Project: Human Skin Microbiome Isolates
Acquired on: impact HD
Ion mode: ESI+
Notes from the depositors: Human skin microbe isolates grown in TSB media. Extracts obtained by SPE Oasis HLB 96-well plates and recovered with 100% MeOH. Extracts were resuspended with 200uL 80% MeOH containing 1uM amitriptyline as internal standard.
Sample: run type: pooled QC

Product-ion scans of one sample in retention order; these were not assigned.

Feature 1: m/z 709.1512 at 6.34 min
223.0448 (2), 225.0367 (1), 299.0548 (1), 299.2471 (2), 355.0610 (2), 356.0574 (2), 381.2846 (1), 523.4635 (1), 537.4829 (3), 538.4830 (1), 538.5262 (1), 539.4891 (1), 707.1767 (3), 709.1490 (100)

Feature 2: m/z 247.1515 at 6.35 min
83.0262 (4), 107.0302 (15), 120.0521 (12), 124.0596 (100), 125.0623 (9), 148.0639 (19), 149.0710 (4), 154.0490 (13), 165.0896 (7), 174.1051 (3), 189.0935 (6)

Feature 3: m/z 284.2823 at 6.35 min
88.0425 (13), 102.0599 (13), 149.1081 (5), 284.2820 (100)

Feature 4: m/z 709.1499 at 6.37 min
224.0459 (1), 225.0341 (1), 299.0507 (1), 299.2489 (1), 353.2626 (1), 355.0658 (1), 356.0599 (1), 357.0571 (2), 413.2645 (1), 431.0758 (1), 537.4900 (2), 538.4846 (2), 707.1843 (3), 709.1487 (100)

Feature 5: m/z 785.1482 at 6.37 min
184.0529 (12), 194.9835 (2), 361.0277 (1), 767.1359 (1), 768.1468 (1), 785.1479 (100)

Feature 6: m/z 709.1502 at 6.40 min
115.0568 (1), 284.9972 (2), 299.0505 (2), 355.0609 (2), 356.0713 (2), 357.0562 (2), 381.2897 (2), 413.2700 (2), 523.4675 (2), 537.4843 (3), 537.5222 (3), 706.5175 (2), 707.1856 (2), 709.1485 (100)

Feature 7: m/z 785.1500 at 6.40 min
184.0528 (17), 194.9828 (5), 783.1714 (3), 785.1484 (100)

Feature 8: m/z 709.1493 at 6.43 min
381.2900 (4), 537.4886 (4), 538.5270 (3), 707.1794 (3), 709.1512 (100)

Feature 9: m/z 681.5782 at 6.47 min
70.0297 (7), 115.0580 (100), 116.0413 (14), 159.0529 (13), 237.2052 (8), 311.2814 (9), 333.2785 (12), 351.2918 (54), 352.2866 (30), 353.2792 (10), 369.3019 (48), 370.3109 (9), 371.3058 (8), 681.5781 (44)

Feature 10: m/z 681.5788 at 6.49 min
115.0580 (100), 116.0415 (26), 159.0526 (19), 333.2784 (12), 334.2835 (10), 349.2722 (6), 350.2694 (7), 351.2935 (60), 352.2844 (35), 353.2858 (14), 369.3057 (44), 370.3080 (10), 387.3145 (7), 681.5792 (56)

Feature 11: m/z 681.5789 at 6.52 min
113.0421 (7), 115.0583 (100), 116.0424 (12), 159.0547 (8), 237.2039 (7), 311.2774 (7), 333.2811 (15), 350.2778 (7), 351.2920 (47), 352.2838 (25), 353.2876 (8), 369.3043 (38), 370.3016 (11), 681.5803 (40)

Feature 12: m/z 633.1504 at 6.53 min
223.0457 (5), 225.0435 (3), 284.9966 (3), 285.9970 (2), 286.9934 (2), 299.0492 (3), 300.0513 (2), 301.0497 (3), 355.0616 (4), 356.0609 (4), 357.0589 (8), 358.0616 (2), 361.0171 (2), 633.1501 (100)

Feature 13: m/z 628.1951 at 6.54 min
223.0463 (52), 224.0477 (11), 225.0258 (30), 266.9850 (12), 281.0370 (10), 284.9969 (46), 285.9968 (12), 299.0503 (48), 300.0504 (16), 355.0608 (100), 356.0615 (44), 357.0597 (20), 359.0195 (29), 371.0920 (20)

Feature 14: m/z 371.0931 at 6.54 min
73.0110 (22), 91.0265 (11), 167.0324 (11), 266.9834 (35), 267.9849 (10), 268.9659 (28), 281.0393 (10), 283.0183 (11), 284.9965 (100), 285.9980 (28), 286.9948 (14), 299.0500 (32), 300.0523 (10), 303.0092 (12)

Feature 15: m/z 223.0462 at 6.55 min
73.0116 (3), 150.9994 (5), 169.0096 (9), 180.9608 (3), 189.0020 (3), 190.9811 (75), 191.9831 (8), 192.9788 (5), 196.9585 (5), 207.0134 (88), 208.0112 (8), 208.9933 (100), 209.9948 (15), 210.9920 (7)

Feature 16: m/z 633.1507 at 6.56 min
223.0462 (4), 224.0468 (2), 225.0382 (2), 284.9978 (3), 286.9948 (3), 299.0504 (3), 300.0511 (2), 301.0474 (3), 355.0601 (5), 356.0620 (4), 357.0599 (9), 358.0592 (2), 361.0165 (2), 633.1498 (100)

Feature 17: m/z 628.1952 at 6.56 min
223.0462 (49), 224.0475 (12), 225.0265 (30), 266.9853 (14), 281.0381 (15), 284.9970 (45), 285.9976 (11), 299.0500 (54), 300.0496 (15), 355.0607 (100), 356.0615 (38), 357.0592 (22), 359.0195 (26), 371.0929 (18)

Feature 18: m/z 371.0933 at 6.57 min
73.0115 (27), 167.0338 (9), 266.9855 (44), 267.9847 (11), 268.9653 (35), 281.0367 (15), 283.0195 (9), 284.9970 (100), 285.9979 (22), 286.9940 (16), 299.0495 (45), 300.0511 (13), 303.0070 (9), 355.0603 (13)

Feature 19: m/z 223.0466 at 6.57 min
73.0123 (5), 132.9874 (5), 151.0006 (5), 169.0142 (9), 189.0009 (4), 190.9808 (66), 191.9808 (7), 192.9776 (5), 207.0139 (62), 208.0142 (6), 208.9932 (100), 209.9932 (14), 210.9911 (10), 214.9659 (3)

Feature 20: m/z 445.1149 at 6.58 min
73.0113 (20), 91.0249 (11), 147.0402 (24), 149.0202 (63), 167.0326 (62), 207.0150 (12), 225.0264 (56), 324.9761 (14), 341.0057 (38), 342.0059 (12), 342.9891 (27), 359.0187 (100), 360.0186 (38), 361.0164 (16)

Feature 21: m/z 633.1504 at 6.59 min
223.0462 (5), 225.0275 (3), 284.9967 (3), 285.9972 (2), 286.9938 (3), 299.0499 (4), 300.0504 (2), 301.0481 (4), 355.0604 (6), 356.0612 (5), 357.0592 (10), 358.0601 (3), 361.0177 (3), 633.1499 (100)

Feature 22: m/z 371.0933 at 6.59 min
73.0113 (20), 91.0253 (12), 149.0207 (13), 167.0324 (12), 266.9849 (42), 268.9646 (26), 269.9651 (10), 281.0393 (15), 284.9971 (100), 285.9981 (29), 286.9931 (18), 299.0495 (43), 300.0521 (14), 303.0072 (10)

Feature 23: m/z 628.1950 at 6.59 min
223.0464 (51), 224.0468 (14), 225.0266 (33), 266.9852 (14), 281.0375 (14), 284.9973 (44), 285.9978 (11), 299.0497 (51), 300.0504 (13), 355.0610 (100), 356.0619 (41), 357.0590 (21), 359.0189 (29), 371.0926 (20)

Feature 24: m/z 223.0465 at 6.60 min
73.0114 (6), 150.9998 (10), 169.0127 (6), 170.9907 (4), 189.0005 (4), 190.9810 (63), 191.9810 (6), 192.9785 (7), 196.9569 (7), 207.0136 (76), 208.0141 (7), 208.9933 (100), 209.9936 (12), 210.9924 (10)

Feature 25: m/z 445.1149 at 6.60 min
73.0118 (26), 147.0417 (22), 149.0206 (65), 167.0330 (53), 225.0251 (66), 226.0249 (12), 324.9756 (13), 341.0069 (38), 342.9907 (19), 343.9872 (13), 344.9875 (11), 359.0185 (100), 360.0207 (24), 361.0172 (24)

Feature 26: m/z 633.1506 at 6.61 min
223.0465 (6), 225.0282 (4), 225.0418 (4), 284.9973 (4), 285.9974 (3), 286.9946 (4), 299.0518 (5), 300.0509 (3), 301.0482 (5), 355.0609 (6), 356.0612 (6), 357.0587 (11), 361.0182 (3), 633.1501 (100)

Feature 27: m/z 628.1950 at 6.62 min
223.0464 (53), 224.0471 (13), 225.0265 (32), 266.9858 (13), 281.0380 (15), 284.9969 (48), 285.9973 (12), 299.0500 (55), 300.0512 (15), 355.0606 (100), 356.0616 (41), 357.0587 (21), 359.0198 (27), 371.0927 (17)

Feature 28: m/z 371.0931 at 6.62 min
73.0122 (21), 91.0247 (10), 167.0319 (9), 266.9855 (39), 267.9852 (11), 268.9655 (45), 281.0377 (14), 283.0186 (14), 284.9965 (100), 285.9973 (29), 286.9940 (15), 299.0478 (32), 300.0524 (18), 303.0123 (11)

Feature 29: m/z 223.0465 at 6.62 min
73.0110 (10), 74.9920 (5), 132.9875 (5), 150.9976 (8), 169.0117 (20), 190.9808 (74), 191.9812 (8), 192.9774 (11), 196.9534 (5), 207.0136 (68), 208.0169 (7), 208.9934 (100), 209.9933 (14), 210.9911 (13)

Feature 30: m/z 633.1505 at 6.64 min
223.0454 (5), 224.0461 (3), 225.0289 (4), 284.9966 (4), 285.9998 (2), 286.9928 (4), 299.0516 (4), 301.0523 (3), 355.0593 (7), 356.0605 (4), 357.0581 (11), 358.0616 (3), 361.0171 (4), 633.1497 (100)

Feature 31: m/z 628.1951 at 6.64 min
73.0118 (13), 167.0338 (11), 223.0456 (64), 225.0265 (29), 266.9825 (11), 281.0368 (13), 284.9977 (49), 299.0497 (59), 300.0521 (14), 355.0605 (100), 356.0612 (41), 357.0572 (18), 359.0192 (30), 371.0938 (20)

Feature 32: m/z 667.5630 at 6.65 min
115.0577 (100), 116.0419 (20), 133.0703 (9), 159.0528 (9), 283.2486 (11), 311.2834 (12), 333.2787 (17), 351.2906 (65), 352.2785 (38), 353.2752 (9), 369.3022 (55), 370.3028 (15), 387.3153 (9), 667.5622 (55)

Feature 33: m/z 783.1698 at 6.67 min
184.0520 (6), 223.0469 (3), 225.0249 (2), 299.0499 (3), 300.0479 (2), 301.0501 (2), 355.0616 (4), 356.0615 (3), 357.0586 (4), 358.0581 (1), 361.0155 (1), 523.4741 (1), 781.1915 (2), 783.1693 (100)

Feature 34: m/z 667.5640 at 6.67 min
115.0577 (100), 116.0423 (17), 116.0609 (5), 133.0701 (9), 159.0532 (6), 283.2495 (6), 311.2831 (13), 333.2805 (17), 351.2910 (54), 352.2779 (35), 353.2834 (5), 369.3031 (42), 370.3054 (15), 667.5629 (42)

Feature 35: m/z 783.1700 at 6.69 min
184.0525 (4), 194.9825 (1), 223.0460 (2), 224.0476 (1), 225.0465 (1), 285.0002 (1), 299.0514 (3), 301.0454 (2), 355.0609 (3), 356.0639 (3), 357.0583 (3), 523.4702 (2), 781.2020 (2), 783.1686 (100)

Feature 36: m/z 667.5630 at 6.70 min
115.0579 (100), 116.0425 (20), 133.0708 (11), 159.0521 (14), 283.2495 (8), 311.2821 (12), 333.2811 (13), 351.2907 (60), 352.2806 (36), 353.2798 (8), 369.3013 (47), 370.3024 (12), 664.4340 (6), 667.5595 (55)

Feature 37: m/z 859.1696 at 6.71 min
225.0281 (1), 342.0116 (1), 356.0648 (2), 357.0485 (1), 359.0204 (2), 417.0255 (2), 843.1517 (1), 857.2030 (1), 859.1683 (100)

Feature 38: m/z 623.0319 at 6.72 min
289.9306 (8), 331.9438 (12), 351.9513 (9), 393.9633 (22), 413.9707 (14), 415.9666 (14), 455.9832 (19), 457.9791 (7), 475.9906 (21), 477.9856 (41), 540.0040 (100), 541.0052 (9), 558.0153 (33), 623.0313 (88)

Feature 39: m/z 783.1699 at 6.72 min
184.0528 (4), 194.9825 (2), 223.0458 (2), 224.0480 (1), 299.0527 (1), 301.0464 (1), 355.0617 (4), 356.0597 (3), 357.0589 (4), 360.0170 (1), 361.0172 (1), 431.0818 (1), 781.2050 (5), 783.1690 (100)

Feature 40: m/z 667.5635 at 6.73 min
70.0297 (7), 115.0579 (100), 116.0432 (16), 133.0712 (12), 159.0528 (7), 283.2519 (7), 311.2860 (18), 333.2802 (23), 351.2917 (73), 352.2786 (39), 353.2779 (11), 369.3028 (52), 370.3045 (17), 667.5604 (61)

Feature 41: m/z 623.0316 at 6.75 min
289.9304 (8), 331.9441 (14), 351.9518 (9), 393.9640 (25), 413.9710 (14), 415.9674 (15), 455.9834 (18), 457.9801 (7), 475.9902 (23), 477.9860 (39), 540.0043 (100), 541.0067 (12), 558.0157 (33), 623.0317 (83)

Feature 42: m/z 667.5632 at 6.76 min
115.0578 (100), 116.0426 (14), 133.0717 (9), 159.0552 (8), 283.2522 (10), 311.2846 (14), 333.2805 (11), 351.2923 (59), 352.2760 (35), 353.2780 (9), 369.3032 (49), 370.3051 (14), 387.3102 (8), 667.5637 (45)

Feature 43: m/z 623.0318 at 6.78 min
289.9305 (6), 331.9439 (11), 351.9516 (8), 393.9638 (19), 413.9718 (14), 415.9668 (11), 455.9826 (19), 457.9784 (6), 475.9893 (23), 477.9858 (36), 540.0042 (96), 541.0063 (10), 558.0146 (34), 623.0316 (100)

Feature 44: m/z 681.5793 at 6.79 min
115.0576 (100), 116.0427 (22), 159.0525 (7), 219.1904 (4), 237.2052 (8), 333.2800 (10), 334.2810 (5), 351.2904 (65), 352.2787 (24), 353.2846 (7), 367.2924 (6), 369.3024 (45), 370.3022 (13), 681.5782 (47)

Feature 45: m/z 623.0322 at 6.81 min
289.9290 (6), 331.9436 (11), 351.9520 (8), 393.9639 (21), 413.9707 (13), 415.9675 (12), 455.9829 (19), 457.9786 (5), 475.9905 (21), 477.9860 (39), 540.0038 (100), 541.0065 (9), 558.0157 (32), 623.0308 (97)

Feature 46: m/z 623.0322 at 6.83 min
289.9306 (8), 331.9441 (12), 351.9502 (8), 393.9644 (19), 413.9713 (17), 415.9668 (14), 455.9827 (16), 457.9789 (6), 475.9899 (21), 477.9847 (41), 540.0039 (100), 541.0038 (9), 558.0141 (35), 623.0317 (91)

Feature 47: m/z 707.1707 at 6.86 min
223.0464 (4), 284.9970 (3), 286.9942 (2), 299.0507 (4), 300.0500 (3), 301.0479 (3), 355.0605 (6), 356.0614 (5), 357.0595 (8), 358.0605 (2), 359.0201 (3), 361.0189 (4), 431.0813 (3), 707.1704 (100)

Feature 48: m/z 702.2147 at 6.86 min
223.0466 (40), 225.0271 (19), 281.0371 (12), 284.9970 (31), 299.0499 (49), 300.0507 (13), 341.0089 (13), 355.0610 (100), 356.0617 (41), 357.0589 (22), 359.0203 (47), 360.0203 (18), 371.0927 (25), 429.0825 (23)

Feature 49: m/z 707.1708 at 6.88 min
223.0465 (4), 284.9965 (3), 299.0502 (5), 300.0505 (3), 301.0486 (4), 355.0603 (6), 356.0617 (6), 357.0594 (9), 358.0598 (3), 359.0195 (4), 360.0218 (3), 361.0179 (4), 431.0820 (3), 707.1702 (100)

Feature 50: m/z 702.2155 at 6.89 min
223.0462 (41), 225.0266 (17), 281.0373 (12), 284.9971 (30), 299.0497 (49), 300.0504 (12), 341.0081 (13), 355.0607 (100), 356.0616 (37), 357.0589 (19), 359.0196 (43), 360.0203 (16), 371.0931 (22), 429.0824 (21)

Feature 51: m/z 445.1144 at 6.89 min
73.0113 (20), 147.0411 (18), 149.0210 (57), 167.0327 (43), 207.0160 (12), 225.0266 (58), 226.0276 (12), 299.0481 (16), 324.9765 (18), 341.0084 (38), 342.9896 (29), 359.0197 (100), 360.0202 (21), 361.0187 (17)

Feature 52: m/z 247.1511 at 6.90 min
70.0300 (3), 83.0283 (2), 98.0313 (3), 107.0308 (10), 120.0523 (11), 124.0597 (100), 125.0648 (3), 148.0625 (22), 154.0489 (6), 165.0915 (10), 189.0952 (3)

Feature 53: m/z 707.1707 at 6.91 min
223.0466 (5), 284.9971 (4), 286.9950 (3), 299.0503 (6), 300.0508 (3), 301.0481 (4), 355.0613 (7), 356.0617 (6), 357.0593 (11), 358.0594 (3), 359.0205 (4), 360.0206 (3), 361.0184 (5), 707.1704 (100)

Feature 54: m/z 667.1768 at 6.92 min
115.0578 (13), 149.0208 (23), 167.0330 (20), 221.0676 (14), 225.0262 (26), 239.0786 (24), 284.9967 (23), 299.0494 (17), 341.0082 (36), 355.0613 (27), 359.0199 (100), 360.0200 (36), 361.0181 (21), 429.0824 (20)

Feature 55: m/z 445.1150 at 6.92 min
73.0117 (28), 147.0418 (23), 149.0213 (57), 167.0329 (45), 168.0334 (11), 225.0268 (70), 226.0263 (16), 324.9759 (12), 341.0080 (34), 342.0095 (12), 342.9883 (28), 359.0187 (100), 360.0199 (41), 361.0168 (23)

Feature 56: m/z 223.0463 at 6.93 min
73.0109 (7), 151.0010 (14), 169.0119 (11), 170.9893 (4), 189.0027 (5), 190.9814 (74), 191.9804 (4), 192.9765 (5), 196.9561 (6), 207.0142 (87), 208.0135 (8), 208.9929 (100), 209.9930 (18), 210.9903 (11)

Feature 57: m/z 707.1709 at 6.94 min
223.0464 (5), 225.0307 (3), 284.9977 (4), 286.9953 (3), 299.0506 (5), 300.0506 (3), 301.0482 (4), 355.0605 (7), 356.0613 (7), 357.0593 (12), 358.0590 (3), 359.0198 (4), 361.0179 (5), 707.1705 (100)

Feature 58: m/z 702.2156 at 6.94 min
223.0462 (42), 225.0268 (19), 281.0380 (16), 284.9970 (32), 299.0500 (48), 300.0503 (14), 341.0087 (14), 355.0609 (100), 356.0616 (39), 357.0590 (20), 359.0194 (48), 360.0198 (15), 371.0929 (24), 429.0827 (23)

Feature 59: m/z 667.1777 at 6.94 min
73.0114 (11), 115.0581 (15), 149.0205 (19), 167.0334 (20), 225.0265 (27), 239.0787 (24), 284.9965 (19), 299.0496 (18), 341.0086 (28), 355.0611 (25), 359.0201 (100), 360.0204 (34), 361.0172 (19), 429.0815 (19)

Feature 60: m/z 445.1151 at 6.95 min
73.0118 (33), 147.0414 (30), 149.0200 (74), 167.0326 (70), 207.0138 (21), 225.0256 (62), 226.0263 (18), 324.9786 (21), 341.0071 (40), 342.9895 (30), 343.9854 (17), 359.0194 (100), 360.0188 (40), 361.0176 (21)
